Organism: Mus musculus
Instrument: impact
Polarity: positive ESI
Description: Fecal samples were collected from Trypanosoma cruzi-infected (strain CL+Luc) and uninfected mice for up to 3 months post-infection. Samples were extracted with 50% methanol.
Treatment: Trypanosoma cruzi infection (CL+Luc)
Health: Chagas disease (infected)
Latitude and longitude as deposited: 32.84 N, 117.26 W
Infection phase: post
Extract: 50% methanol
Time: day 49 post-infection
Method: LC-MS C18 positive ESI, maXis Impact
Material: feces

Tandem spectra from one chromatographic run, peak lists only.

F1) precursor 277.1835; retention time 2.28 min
72.089 ... 6%
82.071 ... 19%
86.105 ... 5%
91.060 ... 9%
100.081 ... 95%
102.094 ... 6%
107.056 ... 5%
116.074 ... 9%
118.090 ... 100%
119.054 ... 14%
136.081 ... 26%
149.028 ... 13%
234.950 ... 10%

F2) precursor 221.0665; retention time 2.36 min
80.057 ... 2%
84.965 ... 2%
107.065 ... 25%
108.072 ... 68%
109.078 ... 3%
146.075 ... 5%
147.083 ... 2%
159.084 ... 5%
160.090 ... 3%
169.066 ... 4%
170.076 ... 5%
179.116 ... 2%
185.086 ... 54%
186.094 ... 100%
187.097 ... 8%
221.063 ... 20%

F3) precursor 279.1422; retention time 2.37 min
91.058 ... 10%
100.080 ... 7%
107.053 ... 4%
116.075 ... 19%
118.088 ... 4%
119.054 ... 20%
136.080 ... 100%
137.083 ... 6%
149.030 ... 8%
156.087 ... 4%
162.058 ... 6%
183.069 ... 4%
234.114 ... 4%

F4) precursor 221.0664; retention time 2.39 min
80.056 ... 3%
81.065 ... 4%
84.089 ... 2%
107.065 ... 31%
108.073 ... 66%
109.076 ... 6%
120.085 ... 2%
131.008 ... 3%
135.048 ... 2%
158.077 ... 3%
159.085 ... 7%
169.068 ... 4%
170.074 ... 8%
185.085 ... 72%
186.094 ... 100%
187.095 ... 8%

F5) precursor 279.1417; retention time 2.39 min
70.074 ... 4%
91.060 ... 20%
107.055 ... 3%
116.076 ... 31%
119.054 ... 16%
125.063 ... 4%
136.080 ... 100%
149.026 ... 17%
169.934 ... 3%
178.088 ... 3%

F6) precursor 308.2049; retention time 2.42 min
84.085 ... 10%
86.101 ... 11%
121.034 ... 10%
122.063 ... 10%
127.036 ... 10%
130.086 ... 9%
137.112 ... 100%
138.118 ... 8%
139.089 ... 10%
162.059 ... 8%
196.066 ... 8%
197.047 ... 10%
221.168 ... 47%
222.168 ... 9%
262.193 ... 17%
264.210 ... 58%
265.213 ... 10%
266.191 ... 46%
290.190 ... 13%

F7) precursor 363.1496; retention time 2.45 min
84.086 ... 5%
86.040 ... 15%
110.077 ... 3%
111.059 ... 3%
113.076 ... 8%
150.058 ... 4%
167.109 ... 3%
176.074 ... 5%
205.101 ... 4%
219.084 ... 3%
231.077 ... 2%
232.110 ... 6%
233.094 ... 5%
260.107 ... 34%
261.109 ... 4%
276.103 ... 3%
278.118 ... 41%
279.116 ... 8%
304.056 ... 4%
304.096 ... 100%
305.097 ... 9%
346.116 ... 3%

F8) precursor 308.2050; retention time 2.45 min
86.102 ... 11%
100.080 ... 23%
101.083 ... 9%
121.034 ... 7%
127.036 ... 7%
137.112 ... 100%
138.110 ... 8%
146.067 ... 7%
179.089 ... 6%
220.186 ... 15%
221.168 ... 49%
262.192 ... 20%
264.210 ... 75%
265.210 ... 11%
266.190 ... 28%
290.187 ... 10%

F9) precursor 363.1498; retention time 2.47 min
86.040 ... 13%
110.076 ... 2%
111.059 ... 3%
113.076 ... 2%
144.082 ... 2%
148.043 ... 3%
150.060 ... 3%
176.077 ... 4%
205.101 ... 4%
219.080 ... 3%
231.081 ... 3%
232.113 ... 7%
233.097 ... 3%
260.106 ... 32%
261.108 ... 5%
276.104 ... 7%
278.117 ... 36%
279.120 ... 4%
285.094 ... 2%
304.096 ... 100%
305.099 ... 14%
306.098 ... 2%

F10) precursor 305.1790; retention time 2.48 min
82.071 ... 12%
84.087 ... 11%
85.034 ... 6%
86.103 ... 12%
98.065 ... 8%
100.081 ... 100%
102.096 ... 8%
125.065 ... 11%
126.096 ... 17%
132.106 ... 13%
137.112 ... 42%
146.085 ... 42%
156.070 ... 7%
158.122 ... 11%
162.061 ... 9%
169.142 ... 10%
215.139 ... 7%
221.169 ... 20%
259.169 ... 14%
262.193 ... 6%
264.211 ... 38%
266.186 ... 21%

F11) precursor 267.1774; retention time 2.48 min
72.088 ... 7%
120.087 ... 4%
137.064 ... 100%
138.066 ... 13%
179.074 ... 15%
250.147 ... 19%
251.149 ... 4%

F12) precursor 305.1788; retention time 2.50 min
84.086 ... 14%
86.103 ... 10%
100.081 ... 100%
101.085 ... 5%
125.067 ... 8%
126.097 ... 13%
132.107 ... 14%
137.112 ... 53%
146.087 ... 39%
156.071 ... 9%
162.057 ... 6%
163.128 ... 5%
205.174 ... 7%
215.143 ... 6%
220.185 ... 6%
221.166 ... 24%
222.202 ... 7%
258.120 ... 6%
259.173 ... 7%
262.199 ... 7%
264.209 ... 34%
266.190 ... 23%

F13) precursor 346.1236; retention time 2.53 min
70.074 ... 4%
112.056 ... 8%
132.048 ... 26%
132.106 ... 4%
133.060 ... 5%
136.077 ... 5%
147.065 ... 4%
149.071 ... 4%
150.060 ... 13%
152.051 ... 11%
160.044 ... 5%
161.098 ... 4%
231.082 ... 10%
232.083 ... 5%
242.096 ... 12%
257.107 ... 13%
285.100 ... 100%
286.105 ... 14%
303.113 ... 6%
328.111 ... 5%

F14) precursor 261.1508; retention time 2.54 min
84.049 ... 16%
84.087 ... 13%
86.087 ... 6%
86.103 ... 9%
98.067 ... 7%
115.060 ... 6%
118.069 ... 6%
136.079 ... 5%
142.070 ... 20%
146.063 ... 9%
159.095 ... 6%
160.048 ... 7%
170.064 ... 100%
171.068 ... 8%
188.074 ... 48%
198.112 ... 6%
259.118 ... 6%

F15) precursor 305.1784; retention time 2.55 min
82.070 ... 5%
84.087 ... 6%
85.035 ... 5%
86.102 ... 8%
100.080 ... 100%
101.084 ... 5%
130.090 ... 7%
132.108 ... 8%
137.111 ... 41%
146.064 ... 4%
146.085 ... 35%
158.120 ... 5%
169.139 ... 5%
215.144 ... 4%
220.183 ... 5%
221.168 ... 18%
222.202 ... 4%
241.157 ... 5%
259.168 ... 7%
262.196 ... 9%
264.210 ... 23%
266.188 ... 12%

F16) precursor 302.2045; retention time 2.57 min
81.076 ... 4%
82.069 ... 5%
84.087 ... 13%
85.033 ... 4%
86.065 ... 5%
86.100 ... 8%
100.081 ... 100%
102.097 ... 10%
110.066 ... 5%
116.078 ... 7%
125.064 ... 15%
126.095 ... 5%
128.076 ... 6%
130.091 ... 5%
132.104 ... 6%
144.070 ... 4%
146.085 ... 25%
154.093 ... 4%
156.069 ... 5%
162.059 ... 4%
215.143 ... 4%
259.168 ... 6%

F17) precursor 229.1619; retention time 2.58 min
69.074 ... 5%
70.071 ... 27%
72.087 ... 11%
84.086 ... 4%
86.102 ... 50%
107.052 ... 3%
116.075 ... 100%
117.078 ... 4%
121.070 ... 3%
123.047 ... 7%
149.063 ... 9%
163.081 ... 5%
185.076 ... 5%

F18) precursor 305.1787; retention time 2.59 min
82.070 ... 7%
84.086 ... 5%
86.102 ... 11%
100.081 ... 100%
101.084 ... 6%
110.074 ... 4%
125.064 ... 11%
128.075 ... 6%
128.111 ... 4%
132.107 ... 11%
137.112 ... 61%
146.085 ... 38%
156.073 ... 4%
158.120 ... 4%
169.137 ... 6%
220.185 ... 11%
221.168 ... 23%
241.158 ... 4%
259.169 ... 12%
262.195 ... 10%
264.211 ... 40%
266.190 ... 17%

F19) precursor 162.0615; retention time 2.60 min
89.044 ... 17%
115.060 ... 6%
116.054 ... 23%
122.042 ... 5%
128.057 ... 6%
134.063 ... 9%
137.064 ... 11%
144.048 ... 100%
144.086 ... 20%
145.055 ... 12%
148.044 ... 7%
155.065 ... 5%
162.058 ... 48%

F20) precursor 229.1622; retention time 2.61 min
69.076 ... 3%
70.071 ... 40%
71.075 ... 3%
72.086 ... 17%
84.085 ... 3%
86.102 ... 51%
87.101 ... 3%
103.057 ... 2%
110.076 ... 3%
116.076 ... 100%
117.077 ... 7%
121.070 ... 4%
123.048 ... 4%
132.109 ... 3%
148.057 ... 3%
149.065 ... 9%
150.067 ... 4%
163.079 ... 5%
164.082 ... 3%
168.085 ... 3%
185.074 ... 3%

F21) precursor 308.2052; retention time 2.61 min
84.086 ... 6%
86.103 ... 5%
100.081 ... 5%
101.084 ... 3%
128.113 ... 3%
137.112 ... 100%
138.114 ... 7%
150.119 ... 3%
203.158 ... 3%
205.174 ... 6%
206.122 ... 6%
220.183 ... 11%
221.169 ... 42%
222.171 ... 7%
222.202 ... 6%
262.194 ... 19%
263.197 ... 3%
264.210 ... 67%
265.214 ... 13%
266.189 ... 40%
267.192 ... 4%
290.190 ... 7%

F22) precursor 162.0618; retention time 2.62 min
89.044 ... 10%
91.059 ... 4%
115.059 ... 4%
116.054 ... 17%
117.064 ... 4%
128.053 ... 4%
137.066 ... 10%
144.048 ... 100%
145.052 ... 7%
146.066 ... 5%
162.059 ... 47%

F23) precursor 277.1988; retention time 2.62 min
84.086 ... 9%
100.081 ... 6%
107.054 ... 35%
116.076 ... 8%
130.068 ... 8%
143.075 ... 6%
144.083 ... 12%
149.030 ... 9%
149.063 ... 10%
156.083 ... 6%
158.100 ... 9%
168.084 ... 18%
184.084 ... 5%
186.095 ... 19%
188.074 ... 6%
195.094 ... 6%
206.121 ... 100%
207.126 ... 11%
217.117 ... 6%
259.125 ... 8%
275.078 ... 8%
275.115 ... 10%

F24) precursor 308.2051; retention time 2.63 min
84.086 ... 3%
86.102 ... 4%
128.111 ... 2%
137.112 ... 100%
138.115 ... 8%
149.111 ... 2%
150.120 ... 4%
163.126 ... 3%
203.157 ... 2%
205.173 ... 5%
220.184 ... 13%
221.168 ... 43%
222.173 ... 7%
222.199 ... 7%
246.200 ... 3%
262.194 ... 16%
263.199 ... 2%
264.210 ... 65%
265.213 ... 11%
266.189 ... 35%
267.191 ... 5%
290.190 ... 4%

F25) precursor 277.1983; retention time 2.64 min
84.087 ... 5%
107.054 ... 41%
130.072 ... 4%
134.066 ... 4%
144.084 ... 10%
146.064 ... 9%
149.028 ... 8%
149.064 ... 12%
156.084 ... 12%
158.099 ... 4%
168.085 ... 7%
184.082 ... 9%
186.094 ... 14%
188.076 ... 9%
195.094 ... 4%
202.091 ... 4%
206.122 ... 100%
207.126 ... 13%
259.121 ... 4%
275.083 ... 4%
275.115 ... 4%
277.195 ... 19%

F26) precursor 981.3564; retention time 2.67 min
126.059 ... 41%
138.060 ... 66%
160.100 ... 15%
168.069 ... 65%
176.058 ... 23%
186.079 ... 91%
190.076 ... 12%
204.090 ... 100%
213.020 ... 45%
291.123 ... 21%
322.116 ... 12%
336.130 ... 30%
398.088 ... 44%
407.167 ... 34%
458.677 ... 25%
459.178 ... 11%
560.218 ... 15%
581.223 ... 13%
661.758 ... 16%
916.342 ... 21%
917.350 ... 14%
969.875 ... 14%

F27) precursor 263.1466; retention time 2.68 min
70.071 ... 3%
84.050 ... 3%
84.087 ... 3%
115.058 ... 4%
118.070 ... 3%
130.071 ... 3%
134.106 ... 2%
136.092 ... 3%
137.060 ... 2%
142.069 ... 19%
143.074 ... 3%
144.093 ... 2%
145.036 ... 2%
145.083 ... 4%
158.068 ... 4%
160.077 ... 4%
170.064 ... 100%
171.068 ... 12%
177.060 ... 3%
188.074 ... 32%
189.077 ... 4%
202.150 ... 2%

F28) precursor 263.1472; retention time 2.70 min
70.071 ... 5%
84.050 ... 4%
84.087 ... 3%
91.059 ... 3%
107.054 ... 4%
110.077 ... 4%
115.058 ... 5%
118.067 ... 4%
120.085 ... 4%
128.077 ... 3%
130.068 ... 4%
142.070 ... 26%
144.085 ... 3%
145.080 ... 4%
146.066 ... 4%
160.079 ... 5%
170.065 ... 100%
171.069 ... 11%
188.073 ... 28%
189.074 ... 4%
197.039 ... 4%
261.136 ... 4%

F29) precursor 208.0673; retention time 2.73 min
116.054 ... 8%
134.064 ... 14%
144.049 ... 23%
148.044 ... 3%
162.059 ... 100%
163.062 ... 6%

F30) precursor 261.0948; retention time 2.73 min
84.087 ... 7%
91.058 ... 6%
107.055 ... 4%
110.075 ... 5%
115.058 ... 6%
118.071 ... 6%
121.072 ... 5%
135.083 ... 5%
142.069 ... 17%
170.065 ... 100%
171.064 ... 11%
188.074 ... 29%
214.063 ... 6%
232.073 ... 4%

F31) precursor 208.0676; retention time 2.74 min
116.054 ... 12%
134.064 ... 16%
144.048 ... 25%
145.052 ... 2%
148.043 ... 7%
162.059 ... 100%
163.062 ... 7%

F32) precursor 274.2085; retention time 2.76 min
70.071 ... 8%
84.086 ... 7%
100.078 ... 8%
107.053 ... 7%
116.111 ... 7%
144.085 ... 7%
146.065 ... 7%
156.085 ... 12%
162.059 ... 38%
169.079 ... 20%
184.078 ... 17%
194.193 ... 18%
196.173 ... 78%
202.089 ... 11%
210.047 ... 9%
214.185 ... 11%
215.084 ... 10%
220.174 ... 17%
238.186 ... 24%
256.053 ... 6%
256.194 ... 100%
257.193 ... 18%

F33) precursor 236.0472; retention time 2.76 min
116.054 ... 6%
133.059 ... 6%
134.065 ... 17%
144.050 ... 25%
146.064 ... 6%
148.044 ... 7%
161.051 ... 5%
162.059 ... 100%
163.062 ... 12%
174.028 ... 4%
176.073 ... 5%
178.054 ... 7%
190.055 ... 5%
192.036 ... 11%
202.020 ... 9%
205.993 ... 4%
208.008 ... 6%
208.035 ... 5%
210.046 ... 9%
217.994 ... 4%
220.031 ... 12%
228.056 ... 13%

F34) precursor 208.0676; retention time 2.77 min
92.055 ... 2%
116.054 ... 14%
134.064 ... 18%
144.049 ... 27%
145.052 ... 2%
148.044 ... 9%
162.059 ... 100%
163.062 ... 7%

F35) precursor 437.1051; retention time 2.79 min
162.059 ... 25%
163.062 ... 4%
190.053 ... 4%
208.064 ... 6%
230.046 ... 100%
231.049 ... 12%
246.010 ... 2%
264.021 ... 6%
282.032 ... 14%
300.042 ... 2%

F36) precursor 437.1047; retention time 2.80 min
162.059 ... 24%
163.062 ... 3%
190.054 ... 3%
208.064 ... 5%
230.046 ... 100%
231.049 ... 11%
264.021 ... 5%
282.031 ... 13%
283.035 ... 2%

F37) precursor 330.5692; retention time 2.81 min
84.087 ... 2%
134.064 ... 3%
144.050 ... 3%
162.059 ... 100%
163.062 ... 9%
174.026 ... 3%
190.054 ... 5%
192.038 ... 4%
202.021 ... 7%
208.064 ... 6%
210.048 ... 7%
220.031 ... 9%
228.057 ... 5%
236.028 ... 3%
238.042 ... 13%
246.011 ... 7%
254.037 ... 6%
256.052 ... 12%
264.021 ... 15%
282.031 ... 35%
283.035 ... 4%
300.042 ... 6%

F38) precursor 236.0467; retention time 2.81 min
116.053 ... 9%
133.056 ... 4%
134.064 ... 11%
144.049 ... 17%
145.053 ... 4%
146.062 ... 4%
148.042 ... 8%
162.059 ... 100%
163.060 ... 9%
174.029 ... 3%
190.022 ... 3%
190.055 ... 4%
192.036 ... 8%
202.020 ... 7%
208.010 ... 4%
210.048 ... 11%
217.992 ... 3%
220.033 ... 9%
221.033 ... 3%
224.005 ... 4%
228.060 ... 5%
233.987 ... 7%

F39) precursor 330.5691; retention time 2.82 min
134.064 ... 4%
144.048 ... 4%
148.043 ... 2%
162.059 ... 100%
163.062 ... 11%
174.027 ... 2%
190.054 ... 5%
192.036 ... 4%
202.021 ... 7%
208.064 ... 4%
210.048 ... 7%
220.032 ... 8%
228.058 ... 6%
236.027 ... 4%
238.042 ... 13%
246.010 ... 5%
254.037 ... 5%
256.053 ... 13%
264.021 ... 17%
282.031 ... 34%
283.035 ... 4%
300.041 ... 6%

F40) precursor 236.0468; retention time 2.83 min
116.054 ... 11%
117.059 ... 3%
134.065 ... 13%
136.082 ... 5%
144.049 ... 18%
146.066 ... 4%
148.044 ... 4%
162.059 ... 100%
163.063 ... 8%
174.026 ... 5%
190.051 ... 5%
192.036 ... 5%
193.994 ... 2%
202.022 ... 7%
208.010 ... 11%
209.012 ... 3%
210.047 ... 7%
217.995 ... 6%
218.014 ... 5%
220.032 ... 10%
226.047 ... 3%
228.053 ... 6%

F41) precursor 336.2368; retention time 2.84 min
86.101 ... 3%
100.081 ... 5%
107.054 ... 28%
114.095 ... 5%
121.068 ... 2%
132.105 ... 4%
149.064 ... 8%
162.059 ... 19%
171.154 ... 5%
188.179 ... 3%
206.121 ... 100%
207.125 ... 11%
208.063 ... 2%
319.204 ... 3%

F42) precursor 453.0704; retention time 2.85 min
86.103 ... 8%
110.076 ... 5%
162.059 ... 49%
163.064 ... 6%
188.071 ... 5%
190.056 ... 10%
202.022 ... 10%
208.066 ... 12%
220.030 ... 9%
225.098 ... 5%
230.045 ... 5%
238.046 ... 9%
245.190 ... 12%
246.015 ... 32%
251.107 ... 6%
256.052 ... 17%
264.021 ... 45%
265.026 ... 4%
282.031 ... 100%
283.034 ... 16%
300.040 ... 16%
453.065 ... 11%

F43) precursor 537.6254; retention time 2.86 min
162.059 ... 100%
163.062 ... 11%
190.054 ... 30%
191.055 ... 5%
206.120 ... 2%
208.064 ... 46%
209.067 ... 6%
236.042 ... 5%
246.010 ... 6%
264.022 ... 21%
265.022 ... 2%
282.032 ... 50%
283.036 ... 4%
294.220 ... 4%
300.041 ... 8%
328.189 ... 2%
440.258 ... 7%
453.062 ... 53%
454.066 ... 14%
455.066 ... 2%
471.072 ... 22%
472.070 ... 4%

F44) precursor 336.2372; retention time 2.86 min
72.087 ... 3%
84.087 ... 5%
86.102 ... 5%
100.081 ... 23%
107.053 ... 25%
108.059 ... 3%
120.084 ... 3%
130.085 ... 4%
132.107 ... 7%
137.064 ... 3%
147.060 ... 5%
149.064 ... 6%
162.059 ... 35%
163.063 ... 7%
171.152 ... 9%
188.179 ... 4%
190.054 ... 5%
206.121 ... 100%
207.126 ... 9%
209.131 ... 5%
282.033 ... 8%
319.200 ... 5%

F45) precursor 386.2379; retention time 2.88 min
83.066 ... 4%
84.086 ... 3%
93.049 ... 3%
95.065 ... 10%
110.076 ... 100%
111.060 ... 4%
111.080 ... 7%
112.093 ... 6%
116.076 ... 3%
136.082 ... 4%
152.074 ... 3%
156.081 ... 62%
162.059 ... 5%
188.041 ... 3%
195.141 ... 3%
282.030 ... 4%
325.219 ... 3%
338.209 ... 3%
340.226 ... 66%
341.225 ... 10%
342.241 ... 9%
384.212 ... 4%

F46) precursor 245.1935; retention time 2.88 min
69.077 ... 8%
84.087 ... 16%
86.102 ... 34%
102.098 ... 6%
107.054 ... 4%
116.054 ... 11%
134.064 ... 17%
136.077 ... 6%
144.048 ... 14%
162.059 ... 100%
188.038 ... 5%
190.022 ... 5%
192.036 ... 9%
202.020 ... 12%
208.034 ... 6%
210.047 ... 23%
218.017 ... 4%
220.034 ... 9%
228.061 ... 11%
230.081 ... 5%
236.027 ... 11%
238.041 ... 29%

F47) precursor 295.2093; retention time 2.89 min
84.085 ... 5%
100.082 ... 5%
102.095 ... 12%
107.054 ... 56%
108.057 ... 9%
110.076 ... 5%
130.128 ... 5%
147.156 ... 4%
149.065 ... 8%
161.111 ... 6%
162.058 ... 9%
190.055 ... 5%
191.038 ... 4%
206.121 ... 100%
207.125 ... 14%
208.058 ... 5%
221.133 ... 4%
226.049 ... 5%
252.048 ... 7%
278.179 ... 60%
279.179 ... 11%
295.207 ... 9%

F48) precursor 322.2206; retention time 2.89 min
84.086 ... 6%
107.056 ... 6%
144.084 ... 9%
151.127 ... 96%
152.130 ... 11%
153.070 ... 6%
162.058 ... 19%
206.124 ... 12%
234.200 ... 15%
235.184 ... 54%
236.189 ... 7%
260.125 ... 7%
264.027 ... 7%
276.212 ... 25%
278.137 ... 20%
278.226 ... 100%
279.227 ... 20%
280.206 ... 43%
281.209 ... 10%
303.127 ... 7%
304.204 ... 8%
320.201 ... 6%

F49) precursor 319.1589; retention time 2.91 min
111.061 ... 4%
132.048 ... 6%
134.064 ... 5%
150.059 ... 6%
151.066 ... 6%
151.127 ... 26%
187.091 ... 4%
230.094 ... 4%
231.080 ... 32%
232.083 ... 6%
233.143 ... 14%
234.200 ... 5%
235.184 ... 13%
259.122 ... 34%
276.210 ... 7%
277.132 ... 100%
278.135 ... 14%
278.226 ... 27%
280.206 ... 12%
284.118 ... 20%
302.127 ... 40%
303.130 ... 4%

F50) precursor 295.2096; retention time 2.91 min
84.087 ... 7%
100.080 ... 6%
102.095 ... 11%
107.054 ... 74%
108.052 ... 5%
120.050 ... 8%
120.086 ... 5%
130.126 ... 7%
147.048 ... 6%
149.065 ... 12%
150.094 ... 5%
161.112 ... 18%
162.058 ... 15%
173.028 ... 9%
191.039 ... 8%
206.121 ... 100%
207.123 ... 9%
221.131 ... 8%
252.049 ... 9%
278.178 ... 48%
279.181 ... 10%
295.207 ... 5%

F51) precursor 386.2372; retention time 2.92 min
83.067 ... 14%
84.087 ... 40%
86.103 ... 15%
110.076 ... 100%
114.068 ... 14%
116.076 ... 21%
128.077 ... 16%
130.091 ... 14%
136.079 ... 18%
142.091 ... 17%
156.081 ... 65%
157.086 ... 15%
162.063 ... 29%
164.076 ... 19%
166.099 ... 51%
170.066 ... 13%
225.133 ... 21%
229.133 ... 20%
271.141 ... 25%
323.171 ... 24%
340.227 ... 90%
341.226 ... 12%

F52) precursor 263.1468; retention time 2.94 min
70.069 ... 3%
72.088 ... 3%
84.086 ... 2%
103.059 ... 8%
105.051 ... 3%
116.075 ... 20%
117.038 ... 5%
120.085 ... 100%
121.088 ... 6%
133.079 ... 4%
145.033 ... 15%
145.082 ... 3%
148.043 ... 3%
149.065 ... 4%
157.046 ... 4%
170.064 ... 3%
177.067 ... 26%
191.087 ... 2%
203.049 ... 11%
219.080 ... 6%
221.060 ... 29%
247.075 ... 20%

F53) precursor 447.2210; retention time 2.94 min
84.086 ... 4%
116.076 ... 4%
117.039 ... 4%
137.064 ... 3%
145.033 ... 32%
146.036 ... 5%
147.047 ... 3%
148.056 ... 3%
149.066 ... 6%
150.070 ... 3%
162.059 ... 3%
175.043 ... 13%
175.090 ... 6%
176.045 ... 2%
177.059 ... 100%
178.062 ... 13%
293.081 ... 3%
311.096 ... 8%
323.090 ... 2%
341.107 ... 4%
359.110 ... 6%
391.264 ... 2%

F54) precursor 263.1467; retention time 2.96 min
70.071 ... 5%
72.087 ... 5%
84.086 ... 2%
93.074 ... 3%
103.059 ... 10%
105.077 ... 3%
116.075 ... 18%
120.086 ... 100%
121.089 ... 8%
145.034 ... 4%
148.044 ... 3%
157.041 ... 2%
161.135 ... 2%
170.067 ... 3%
177.068 ... 11%
188.077 ... 3%
191.084 ... 2%
203.050 ... 8%
219.082 ... 4%
221.059 ... 24%
247.075 ... 9%

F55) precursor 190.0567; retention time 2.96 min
83.065 ... 4%
84.087 ... 4%
89.043 ... 4%
91.061 ... 4%
92.053 ... 7%
116.054 ... 7%
117.063 ... 5%
118.070 ... 12%
133.057 ... 11%
134.065 ... 12%
144.049 ... 18%
145.055 ... 4%
146.064 ... 100%
147.066 ... 4%
162.058 ... 22%

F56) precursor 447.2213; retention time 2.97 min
72.089 ... 6%
84.088 ... 9%
116.075 ... 8%
121.070 ... 6%
129.105 ... 7%
145.034 ... 24%
147.044 ... 7%
149.066 ... 6%
158.072 ... 7%
175.042 ... 15%
175.088 ... 10%
177.058 ... 100%
178.061 ... 10%
179.076 ... 6%
187.048 ... 5%
187.109 ... 7%
206.125 ... 5%
251.116 ... 6%
309.079 ... 8%
310.082 ... 8%
444.231 ... 6%
445.184 ... 5%

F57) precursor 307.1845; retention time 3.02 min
70.071 ... 100%
84.087 ... 13%
86.067 ... 6%
100.025 ... 7%
107.052 ... 7%
110.075 ... 9%
112.091 ... 78%
119.089 ... 8%
130.069 ... 11%
130.090 ... 8%
136.117 ... 6%
137.064 ... 40%
146.029 ... 17%
146.066 ... 10%
147.049 ... 8%
156.083 ... 8%
162.060 ... 9%
170.099 ... 21%
203.038 ... 21%
221.047 ... 19%
305.153 ... 11%
307.181 ... 33%

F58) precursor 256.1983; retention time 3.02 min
84.087 ... 2%
93.076 ... 2%
94.071 ... 3%
95.091 ... 3%
96.086 ... 6%
105.073 ... 3%
107.091 ... 2%
108.086 ... 3%
110.100 ... 3%
122.101 ... 3%
124.115 ... 4%
132.048 ... 2%
180.142 ... 3%
192.180 ... 3%
218.158 ... 3%
220.173 ... 59%
221.176 ... 7%
238.183 ... 100%
239.187 ... 11%

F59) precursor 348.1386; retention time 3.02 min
105.061 ... 5%
107.053 ... 6%
110.076 ... 3%
116.076 ... 3%
129.107 ... 8%
132.049 ... 50%
133.055 ... 4%
134.060 ... 3%
149.063 ... 3%
150.059 ... 4%
176.075 ... 4%
206.121 ... 35%
207.120 ... 5%
216.114 ... 8%
244.110 ... 41%
245.114 ... 8%
248.142 ... 12%
249.127 ... 3%
313.097 ... 5%
329.115 ... 3%
330.122 ... 100%
331.127 ... 18%

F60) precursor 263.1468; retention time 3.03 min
70.070 ... 5%
84.085 ... 7%
93.074 ... 4%
103.058 ... 15%
105.073 ... 3%
107.056 ... 3%
110.075 ... 3%
116.075 ... 27%
117.076 ... 3%
119.085 ... 3%
120.085 ... 100%
121.090 ... 13%
123.085 ... 3%
131.089 ... 3%
144.085 ... 3%
145.033 ... 3%
156.083 ... 4%
159.082 ... 3%
161.133 ... 4%
177.068 ... 4%
184.136 ... 10%
190.053 ... 3%
